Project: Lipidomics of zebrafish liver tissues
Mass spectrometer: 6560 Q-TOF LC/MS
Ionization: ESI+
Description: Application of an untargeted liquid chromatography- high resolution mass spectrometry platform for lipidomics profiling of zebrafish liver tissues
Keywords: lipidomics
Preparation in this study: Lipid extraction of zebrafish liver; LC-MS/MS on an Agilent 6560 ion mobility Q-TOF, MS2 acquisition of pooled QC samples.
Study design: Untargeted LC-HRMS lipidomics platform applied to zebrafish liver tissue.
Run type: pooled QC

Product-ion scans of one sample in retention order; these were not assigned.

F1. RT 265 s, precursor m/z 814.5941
++++ (over 50%)	681.5818
+++ (15 to 50%)	663.5681 682.5848 734.6299
++ (4 to 15%)	89.0604 184.0712 699.5917 735.6265 743.5275 761.5306 814.5991

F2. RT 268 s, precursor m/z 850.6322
++++ (over 50%)	309.2774 850.6253
+++ (15 to 50%)	80.0636 199.1349
++ (4 to 15%)	118.0943 321.9397 331.2175 353.2964 768.4958

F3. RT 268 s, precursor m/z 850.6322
++++ (over 50%)	850.6245
+++ (15 to 50%)	199.1319
++ (4 to 15%)	247.1555 284.2626 309.2787 468.2301 547.3343 560.3895 790.4575
+ (up to 4%)	73.0274 833.5996

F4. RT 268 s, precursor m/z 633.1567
++++ (over 50%)	633.1510
++ (4 to 15%)	151.0434 275.1255 358.0695 359.0672 360.0614
+ (up to 4%)	73.0483 81.0689 112.8921 282.0491 283.0462 285.0419 345.0177 357.0675 449.1165 583.7252

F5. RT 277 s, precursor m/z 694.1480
++++ (over 50%)	694.1400
++ (4 to 15%)	73.0632 97.0998 597.3008

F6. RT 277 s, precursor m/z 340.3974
++++ (over 50%)	340.3935
++ (4 to 15%)	155.1423 197.7752

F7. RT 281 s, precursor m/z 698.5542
++++ (over 50%)	311.2958
+++ (15 to 50%)	312.2912 398.2310 405.2450 479.3915
++ (4 to 15%)	681.5158

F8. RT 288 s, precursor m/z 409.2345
++++ (over 50%)	327.2280
++ (4 to 15%)	104.9886 328.2307 409.2380

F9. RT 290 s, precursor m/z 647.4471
++++ (over 50%)	343.1987
+++ (15 to 50%)	159.0286
++ (4 to 15%)	587.3743

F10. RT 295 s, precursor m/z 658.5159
++++ (over 50%)	658.5067
++ (4 to 15%)	89.0608 271.2668 291.2144 393.2949 641.4807
+ (up to 4%)	517.3211

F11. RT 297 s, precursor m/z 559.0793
++++ (over 50%)	93.0672 295.2256
+++ (15 to 50%)	339.8829

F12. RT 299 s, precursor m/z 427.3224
++++ (over 50%)	427.3162
++ (4 to 15%)	91.0526 184.0746 324.3268 369.2389
+ (up to 4%)	277.1468

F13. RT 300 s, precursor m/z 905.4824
++++ (over 50%)	521.2073 905.4717
+++ (15 to 50%)	283.2641 503.1858 645.4871 646.4932
++ (4 to 15%)	94.0719 106.0778 147.1168 157.0974 174.1397 199.1356 398.3339 522.2172 550.3201 622.4492 888.4700

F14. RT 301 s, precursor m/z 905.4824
++++ (over 50%)	905.4733
+++ (15 to 50%)	521.2056 645.4858
++ (4 to 15%)	136.9391 173.1317 259.1721 421.2509 738.9991
+ (up to 4%)	335.2528 846.4865

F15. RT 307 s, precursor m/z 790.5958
++++ (over 50%)	313.2747 560.3293 773.5641
+++ (15 to 50%)	337.2038 703.4661 772.5475

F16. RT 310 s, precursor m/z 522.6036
++++ (over 50%)	184.0738 356.0670
+++ (15 to 50%)	428.3625

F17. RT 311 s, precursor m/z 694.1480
++++ (over 50%)	694.1406
++ (4 to 15%)	284.2679 298.3445 441.0230 506.0594 520.3661 600.0914
+ (up to 4%)	97.0661 184.0780 307.2564 584.4471 634.4659 676.3718 676.4659

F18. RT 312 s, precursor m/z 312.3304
++++ (over 50%)	60.0806

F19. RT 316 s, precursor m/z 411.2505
++++ (over 50%)	329.2421
++ (4 to 15%)	109.1029 330.2438

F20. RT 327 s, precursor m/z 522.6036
++++ (over 50%)	522.5967
+++ (15 to 50%)	223.1118
++ (4 to 15%)	107.0874 148.0686 341.1511
+ (up to 4%)	258.2157 327.9677

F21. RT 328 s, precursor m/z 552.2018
++++ (over 50%)	223.0639 281.0506 355.0705
+++ (15 to 50%)	73.0467 221.0839 267.0010 341.0182 356.0708
++ (4 to 15%)	89.0579 149.0422 265.0192 282.0518 324.9841 355.2935 371.0985 429.0815

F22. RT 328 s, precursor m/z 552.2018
++++ (over 50%)	355.0693 371.1011
+++ (15 to 50%)	73.0474 281.0514 356.0671 372.1048 429.0902 445.1204
++ (4 to 15%)	147.0645 207.0307 221.0793 223.0599 295.1009 297.1879 341.0212 430.0844 443.0617 534.4875

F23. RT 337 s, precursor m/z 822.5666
++++ (over 50%)	637.5176 822.5623
+++ (15 to 50%)	293.2242 381.3013 638.5240 804.5510
++ (4 to 15%)	327.2867 765.5225 805.5567

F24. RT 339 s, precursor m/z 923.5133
++++ (over 50%)	923.5043
++ (4 to 15%)	304.9510 663.4677
+ (up to 4%)	225.9284 298.9944 341.3026 642.1598 918.3701

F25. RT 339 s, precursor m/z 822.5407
++++ (over 50%)	184.0714 637.5167
+++ (15 to 50%)	638.5207
++ (4 to 15%)	95.0837 104.1047 183.1174 185.1284 272.0791 279.1714 494.2845

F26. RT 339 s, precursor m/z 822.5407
++++ (over 50%)	637.5173
+++ (15 to 50%)	822.5426
++ (4 to 15%)	175.1317 184.0707 638.5178

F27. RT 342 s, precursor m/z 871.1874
++++ (over 50%)	871.1813
+++ (15 to 50%)	184.0714

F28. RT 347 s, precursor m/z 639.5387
++++ (over 50%)	639.5370
+++ (15 to 50%)	345.3200
++ (4 to 15%)	342.3094 355.3164 401.9887
+ (up to 4%)	107.0829

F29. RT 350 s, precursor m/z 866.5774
++++ (over 50%)	866.5695
+++ (15 to 50%)	184.0750
++ (4 to 15%)	196.0715

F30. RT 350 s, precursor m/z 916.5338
++++ (over 50%)	857.4518 916.5281
+++ (15 to 50%)	162.9556
++ (4 to 15%)	86.0948 184.0746 416.3425 858.4534
